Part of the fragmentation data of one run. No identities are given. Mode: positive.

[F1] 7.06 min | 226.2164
108.070 11
123.157 22
138.155 6
149.898 4
156.000 7
166.139 47
180.168 15
195.200 6
196.966 7
208.145 100
208.965 52

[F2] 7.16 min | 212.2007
72.096 100
100.116 15
101.106 5
123.129 11
127.123 12
136.030 5
141.132 52
152.162 15
153.095 55
154.168 37
176.048 4
188.997 4
194.126 33
195.110 6

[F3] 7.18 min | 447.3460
99.084 39
141.102 90
142.179 56
149.020 15
289.076 78
290.098 100
307.135 24
308.195 32
362.996 6
388.134 5
430.285 7
431.224 12
432.147 6
439.709 8

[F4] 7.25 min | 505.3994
371.204 46
378.279 14
423.185 24
431.309 16
445.175 47
447.184 76
459.203 18
462.083 36
469.570 14
478.985 24
487.155 68
488.249 36
496.854 100
497.609 21

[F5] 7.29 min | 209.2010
83.088 10
100.115 11
110.090 9
128.922 7
139.148 50
148.957 100
151.097 9
153.188 10
166.212 19
167.095 33
179.015 5
191.151 98
192.096 15

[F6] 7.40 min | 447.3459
141.122 96
142.115 40
149.005 11
289.031 57
290.148 100
307.165 22
308.243 38
366.162 6
388.049 8
389.097 5
390.120 7
404.048 6
430.269 23
431.275 9

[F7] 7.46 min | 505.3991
341.167 14
371.219 25
419.855 18
421.005 21
422.974 19
431.167 16
436.991 21
444.946 44
447.066 100
469.376 15
487.203 23
488.155 29
496.939 84
497.568 25

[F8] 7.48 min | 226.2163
123.118 8
128.123 17
137.963 8
140.101 14
141.088 52
155.190 76
168.216 49
181.230 29
184.193 14
191.110 23
192.771 13
198.181 9
209.133 100

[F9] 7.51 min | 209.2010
83.118 5
124.101 12
134.033 5
135.157 6
139.146 31
148.960 92
151.156 7
153.182 7
163.009 7
165.154 4
167.030 57
182.126 69
191.087 100
192.182 8

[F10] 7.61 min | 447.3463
85.083 35
141.172 81
142.098 53
148.912 15
289.167 69
290.262 100
307.253 19
308.318 27
363.018 5
388.340 5
391.240 8
430.295 20
431.294 9

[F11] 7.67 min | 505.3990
371.204 14
387.373 25
415.047 12
421.220 11
423.126 17
445.124 12
447.225 100
458.071 15
461.248 20
487.215 55
488.426 49
493.825 22
496.860 51
497.470 53

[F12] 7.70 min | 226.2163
126.171 15
140.180 39
142.155 17
154.180 7
155.181 18
156.203 13
163.141 7
166.155 48
167.200 38
168.824 28
198.225 8
208.173 100
208.991 48
210.199 17

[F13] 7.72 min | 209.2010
100.071 5
139.095 23
145.106 6
149.102 62
152.130 5
153.176 5
166.113 10
167.032 42
191.067 100

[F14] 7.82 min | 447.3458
85.083 38
99.080 33
141.106 93
142.096 51
150.060 8
289.087 69
290.130 100
307.210 16
308.237 33
363.091 7
388.129 8
390.195 9
430.127 11
439.805 16

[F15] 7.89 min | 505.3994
371.077 35
420.039 21
421.132 33
423.170 19
445.195 48
447.431 100
461.160 27
484.350 22
485.157 20
487.449 36
488.344 23
488.986 22
496.884 61
497.487 29

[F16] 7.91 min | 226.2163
100.130 38
129.123 27
141.140 33
142.089 11
154.162 25
155.199 33
156.191 10
166.148 75
167.156 99
168.103 11
180.075 14
192.161 11
194.136 9
208.238 100

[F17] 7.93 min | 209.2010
95.106 7
96.048 4
124.150 16
128.998 4
133.124 6
139.154 51
139.825 12
148.993 100
151.154 10
167.133 24
168.145 9
179.050 6
183.124 4
191.015 97

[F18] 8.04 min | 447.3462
99.057 31
100.135 7
141.103 100
142.160 51
149.098 14
287.776 5
289.008 69
290.201 88
307.328 37
308.283 19
364.038 4
388.480 4
390.416 6
430.255 11

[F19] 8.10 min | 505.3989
371.200 25
385.142 27
391.469 22
420.104 15
421.018 23
439.245 25
442.258 13
445.296 18
447.186 39
460.884 18
463.230 15
487.412 38
488.410 32
497.076 100

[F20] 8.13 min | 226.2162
112.067 6
123.061 8
125.022 7
126.156 7
128.987 6
139.060 6
141.185 20
154.197 31
167.125 58
184.163 20
194.217 7
198.115 12
208.122 100
209.249 11

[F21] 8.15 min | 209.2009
139.151 58
149.086 78
151.036 18
163.169 4
167.128 38
181.184 4
191.155 100
192.011 10

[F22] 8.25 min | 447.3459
141.138 100
142.111 47
149.015 8
289.104 60
290.202 96
307.228 29
308.214 43
363.090 9
387.859 5
405.212 6
430.359 11
431.493 9
432.148 11
439.352 12

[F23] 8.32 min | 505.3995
369.406 27
392.889 76
422.922 43
445.254 35
447.108 54
448.010 23
452.736 27
463.092 33
464.907 44
477.095 38
487.148 100
488.527 23
496.742 83
497.410 62

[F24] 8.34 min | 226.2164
86.101 100
128.925 12
137.151 14
140.093 9
150.845 10
169.198 28
184.145 22
190.238 13
208.143 91
218.871 6

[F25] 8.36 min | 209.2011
98.934 6
103.122 7
109.109 6
131.137 10
149.010 72
153.008 10
167.187 42
176.942 5
191.202 100

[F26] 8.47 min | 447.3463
128.951 5
141.184 88
142.147 43
149.075 9
289.075 72
290.141 100
307.189 16
308.226 27
388.363 7
390.043 5
404.049 5
430.321 12
432.184 8
439.675 7

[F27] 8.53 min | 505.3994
371.201 33
392.852 33
445.171 47
447.090 52
448.887 21
461.164 13
469.522 15
470.372 13
483.514 15
487.305 95
488.392 29
495.667 19
496.674 100
497.565 19

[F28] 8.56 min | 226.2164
86.104 100
100.114 12
125.056 6
126.113 25
143.042 9
155.202 11
169.092 7
190.141 6

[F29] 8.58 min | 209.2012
107.113 7
110.029 5
149.154 50
150.140 5
151.196 5
166.197 8
167.165 21
183.024 5
191.164 100
192.111 6

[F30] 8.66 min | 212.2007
71.045 8
95.127 4
122.131 7
140.141 13
141.132 46
153.086 100
155.158 7
170.082 5
184.192 11
194.205 60
195.142 7

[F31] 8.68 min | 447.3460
85.074 40
99.045 27
141.050 89
142.112 38
149.032 13
289.067 55
290.120 100
307.232 29
308.195 34
362.890 12
388.181 8
430.301 15
432.036 16
439.415 52

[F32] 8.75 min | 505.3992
144.969 10
199.084 9
363.920 8
371.184 11
384.461 40
393.180 22
420.071 13
423.064 18
447.306 26
479.163 10
482.845 9
487.455 53
496.730 100
497.437 28

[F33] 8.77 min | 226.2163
83.073 47
112.122 17
127.103 22
142.156 42
145.080 20
150.168 25
155.141 73
181.015 25
192.829 40
194.221 61
209.217 100

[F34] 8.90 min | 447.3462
141.014 100
142.134 59
149.034 6
289.167 54
290.181 93
307.198 24
308.096 37
385.065 8
388.309 8
390.281 8
391.087 6
430.405 21
431.299 9
432.081 12

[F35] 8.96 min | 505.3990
221.254 15
353.209 22
371.170 54
384.432 41
392.703 19
407.930 17
423.076 34
444.950 26
447.079 100
461.046 33
487.357 71
488.348 39
496.677 90
497.324 20

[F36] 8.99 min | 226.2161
117.037 6
138.102 13
140.120 8
149.083 9
154.142 36
166.163 88
167.217 100
170.057 15
180.199 16
184.143 67
193.184 26
209.197 32
210.099 5

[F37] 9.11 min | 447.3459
85.081 38
99.129 18
141.135 87
142.093 31
149.044 8
289.185 50
290.293 100
307.225 25
308.332 27
388.069 8
389.167 8
430.352 12
432.110 14
439.456 55

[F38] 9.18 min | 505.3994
349.945 7
371.354 13
373.336 7
384.307 11
393.660 14
420.018 13
422.957 18
445.180 24
447.184 23
463.218 7
483.080 8
487.336 16
496.881 100
499.401 9

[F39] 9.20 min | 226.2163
69.054 5
83.086 9
86.100 100
107.931 4
167.217 86
180.207 8
193.095 14
209.206 11

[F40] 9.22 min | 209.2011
138.090 5
139.172 51
140.098 6
149.060 53
153.123 12
167.102 35
173.041 9
191.202 100
192.140 6

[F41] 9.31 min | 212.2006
100.060 27
123.140 21
142.163 6
152.079 17
153.104 100
154.184 72
166.218 7
167.114 6
169.155 9
170.010 21
178.210 13
194.215 39
195.164 17
204.173 7

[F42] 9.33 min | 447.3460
99.126 24
141.112 100
142.165 63
149.047 8
289.040 64
290.142 79
307.257 17
308.244 41
363.049 8
389.747 11
430.308 29
431.316 18
432.155 6
439.512 48

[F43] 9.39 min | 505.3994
251.740 13
345.118 9
371.057 20
378.035 10
392.958 9
412.178 11
420.033 15
447.126 44
460.993 13
463.980 13
469.197 13
487.072 22
488.194 13
497.096 100

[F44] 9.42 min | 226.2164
55.005 11
95.105 4
107.994 6
111.149 8
126.144 44
137.137 15
139.143 7
145.037 5
150.058 7
189.133 18
190.206 13
208.223 100
209.249 40

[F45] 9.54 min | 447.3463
85.087 54
100.119 8
141.081 69
148.947 8
289.143 47
290.147 100
307.235 25
308.225 32
363.104 8
364.147 8
389.727 10
430.457 14
432.137 10
439.491 70

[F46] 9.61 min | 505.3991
392.725 6
420.009 8
430.743 9
445.392 9
447.124 25
463.063 9
470.339 5
475.085 9
487.199 34
488.190 8
494.424 5
496.287 11
497.023 100
499.337 5

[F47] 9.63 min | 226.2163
100.117 11
123.159 23
127.034 6
129.016 22
141.185 19
144.940 28
154.115 10
155.155 19
156.132 22
166.153 100
167.192 40
170.172 8
208.156 77
209.177 12

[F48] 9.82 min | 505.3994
273.720 26
412.276 8
419.958 15
421.010 7
422.991 9
444.984 11
446.531 8
447.231 24
461.127 13
487.107 9
488.331 13
493.669 12
496.847 100
497.475 48

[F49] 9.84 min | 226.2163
87.088 14
115.082 7
123.141 23
140.097 12
150.185 15
152.191 11
157.090 13
164.108 17
167.213 63
180.111 17
184.223 40
185.073 16
194.211 23
208.213 100

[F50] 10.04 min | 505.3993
384.449 11
392.723 8
405.141 4
422.275 4
445.165 7
447.143 18
487.301 15
494.120 4
496.744 100
497.403 24

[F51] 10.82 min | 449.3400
142.097 46
289.351 20
290.218 21
291.243 60
309.262 61
364.118 24
365.103 19
389.051 20
391.186 39
405.190 16
431.331 100
432.931 17
438.325 17
440.359 21

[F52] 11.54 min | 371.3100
101.059 31
111.044 76
128.953 12
129.054 100
147.065 23
285.009 4

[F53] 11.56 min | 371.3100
111.063 8
129.007 37
147.009 33
241.086 30
259.121 100
354.955 7

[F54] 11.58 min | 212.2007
128.154 13
136.167 4
152.130 55
153.166 100
176.217 6
177.158 5
184.189 7
195.154 7

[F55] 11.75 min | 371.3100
101.059 21
111.044 81
128.953 14
129.054 100
147.065 20
268.260 5
285.009 5
355.068 8

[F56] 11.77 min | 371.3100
110.989 6
129.042 35
147.039 31
241.080 29
259.144 100
355.129 12

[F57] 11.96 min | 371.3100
101.059 28
111.044 76
128.954 14
129.055 100
133.086 6
147.065 18
355.072 5

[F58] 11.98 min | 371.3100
111.090 8
129.079 44
147.029 32
241.146 28
259.191 100
355.086 7

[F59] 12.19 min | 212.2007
112.115 12
123.151 9
127.050 14
136.045 6
139.108 5
153.124 100
154.187 12
167.194 12
179.232 7
194.132 34
195.186 12

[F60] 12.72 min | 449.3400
100.119 43
141.142 63
288.807 21
290.206 100
308.263 26
364.172 29
365.156 26
381.029 33
389.089 27
391.092 41
431.450 76
432.267 25
433.192 56
438.376 29

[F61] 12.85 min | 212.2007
86.122 100
114.029 5
127.103 6
138.008 7
141.101 51
142.124 6
170.133 25
180.083 6
184.095 7
194.229 85
195.103 19

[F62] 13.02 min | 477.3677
105.849 6
128.953 100
137.066 7
140.902 5
164.921 26
169.925 5
185.976 5
299.125 6
333.819 7
350.262 6
357.147 40
469.376 5

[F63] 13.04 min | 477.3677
128.983 71
301.258 25
302.203 14
343.662 13
357.275 34
379.270 14
392.161 39
395.116 27
417.203 53
418.057 13
419.246 79
459.367 86
460.369 100
468.882 69

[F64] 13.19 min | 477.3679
115.946 6
128.953 100
138.099 5
164.920 14
168.022 4
180.150 5
231.089 5
357.147 29
426.862 5
457.500 5

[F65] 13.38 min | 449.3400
85.113 31
128.899 60
141.178 56
142.133 41
289.196 49
290.149 100
291.207 83
308.287 73
309.249 47
367.124 45
389.177 34
390.982 25
431.462 63
432.238 55

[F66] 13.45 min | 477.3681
128.953 100
133.086 8
136.837 7
164.921 17
184.886 6
193.027 5
203.183 5
248.147 5
248.274 5
343.133 8
357.147 29
383.996 7
443.931 5
451.966 6

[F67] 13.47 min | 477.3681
128.932 40
165.041 12
301.211 17
343.087 15
357.163 23
358.414 13
390.946 22
395.089 25
419.130 64
419.952 18
432.946 15
435.287 16
459.230 71
460.294 100

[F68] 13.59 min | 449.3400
128.961 20
141.073 83
142.137 70
290.132 100
291.138 74
308.249 68
309.181 60
363.948 26
366.881 46
389.099 32
390.086 23
390.969 30
431.378 93
433.159 19

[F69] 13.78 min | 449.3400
86.021 32
129.044 45
141.110 85
143.180 26
149.096 29
290.290 79
291.304 47
309.325 58
363.967 46
367.120 38
386.108 24
389.118 47
391.986 23
431.424 100

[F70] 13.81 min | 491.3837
128.957 6
371.278 7
406.127 7
408.965 6
432.206 4
433.120 14
435.308 5
447.282 7
473.372 13
474.678 6
483.002 100

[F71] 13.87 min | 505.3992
329.314 8
371.130 5
447.222 12
486.925 4
496.877 100
497.522 43

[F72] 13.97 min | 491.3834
239.194 7
362.100 8
364.147 4
371.186 13
406.192 4
409.034 4
409.965 5
431.260 8
433.147 15
473.365 16
474.360 6
476.300 6
482.971 100

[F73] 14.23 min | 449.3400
141.172 89
142.140 58
143.164 14
289.937 100
291.273 80
308.298 65
309.271 35
361.282 24
367.228 13
389.319 19
390.730 37
431.426 26
432.441 22
438.355 20

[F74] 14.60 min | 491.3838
357.238 5
371.176 9
406.006 6
409.114 5
431.148 5
433.264 11
434.185 4
450.143 5
463.389 4
473.381 24
482.941 100

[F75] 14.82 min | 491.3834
371.300 12
385.322 6
433.302 10
473.350 8
482.942 100
483.772 4

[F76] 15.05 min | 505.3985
329.330 10
386.226 4
447.203 4
459.476 5
487.215 6
496.834 100
497.444 21

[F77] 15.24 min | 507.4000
128.954 100
173.952 29
203.152 16
243.248 18
285.331 20
317.984 19
367.004 18
371.160 46
424.228 20
454.474 19
460.936 22
488.946 68
499.346 17

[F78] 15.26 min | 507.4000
241.020 18
329.330 24
371.319 31
395.158 18
422.193 26
425.080 52
439.206 25
447.132 75
448.242 39
449.126 56
489.291 86
490.377 17
498.598 100
499.433 32

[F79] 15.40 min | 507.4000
105.951 22
117.133 18
128.953 100
157.908 20
161.192 19
173.951 39
254.016 23
288.321 23
343.017 26
343.132 41
357.149 31
371.163 34
400.684 19
488.947 61

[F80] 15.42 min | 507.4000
128.988 20
330.375 22
421.996 24
423.139 19
425.377 100
439.192 25
447.220 44
448.177 34
449.266 29
463.011 25
489.378 84
490.206 25
498.510 36
499.130 46

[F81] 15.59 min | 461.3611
83.074 16
85.093 71
97.073 6
99.078 62
141.103 100
148.997 20
155.091 60
166.990 13
289.062 84
303.178 59
307.183 93
321.187 94
378.965 4
452.827 20

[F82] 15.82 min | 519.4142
281.021 57
283.101 32
377.717 52
392.335 43
393.227 39
411.175 48
434.067 43
434.928 73
437.092 48
459.178 33
461.140 100
501.350 65
508.281 42
510.620 98

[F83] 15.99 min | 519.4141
343.244 35
368.980 33
393.326 34
419.471 39
434.137 49
437.142 41
451.317 32
459.191 63
461.235 55
477.114 38
501.499 65
502.596 58
510.971 43
519.414 100

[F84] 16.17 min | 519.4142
281.260 27
392.361 42
393.272 81
423.838 38
434.867 71
437.119 53
458.803 43
461.054 100
476.021 34
492.832 41
501.460 53
502.351 36
503.157 41
510.715 83

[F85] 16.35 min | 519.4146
133.073 22
392.472 70
393.397 35
435.078 41
437.099 25
437.994 28
450.960 53
459.185 59
461.280 89
477.082 44
483.512 31
501.387 100
510.831 44
519.416 94

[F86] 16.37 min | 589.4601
469.377 27
504.134 8
505.105 7
507.256 18
521.189 4
529.246 9
530.286 6
531.350 100
571.489 17

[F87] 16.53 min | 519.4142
341.242 44
357.061 31
358.268 66
392.984 55
424.230 37
433.889 31
460.135 41
460.950 100
477.239 59
478.308 33
501.582 65
502.424 39
511.171 72
519.411 65

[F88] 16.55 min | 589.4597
333.300 18
371.142 17
430.104 12
469.224 15
504.128 37
505.124 41
507.183 34
529.297 24
530.970 89
531.577 100
549.260 17
553.342 12
571.408 47
572.327 15

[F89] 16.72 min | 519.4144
340.014 28
404.976 27
437.120 36
459.293 25
461.270 63
477.228 38
483.590 36
484.372 27
497.358 24
501.392 100
502.471 37
508.045 48
510.819 44
513.940 24

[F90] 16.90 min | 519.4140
281.127 56
393.411 36
399.770 40
407.428 28
437.080 59
437.693 29
451.122 93
459.156 100
461.066 67
477.111 30
478.089 40
501.352 85
507.807 57
510.681 52

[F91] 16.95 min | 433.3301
85.105 50
99.109 31
127.105 87
141.095 100
149.084 31
275.163 90
289.156 87
293.193 32
307.198 36
321.015 18
322.980 15
415.493 6
416.405 4

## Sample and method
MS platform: LTQ Velos ETD
Study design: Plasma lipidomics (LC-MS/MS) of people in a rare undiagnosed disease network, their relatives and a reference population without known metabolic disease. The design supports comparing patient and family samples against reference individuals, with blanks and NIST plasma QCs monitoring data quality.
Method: LC-MS/MS lipidomics positive mode
Run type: blank
Data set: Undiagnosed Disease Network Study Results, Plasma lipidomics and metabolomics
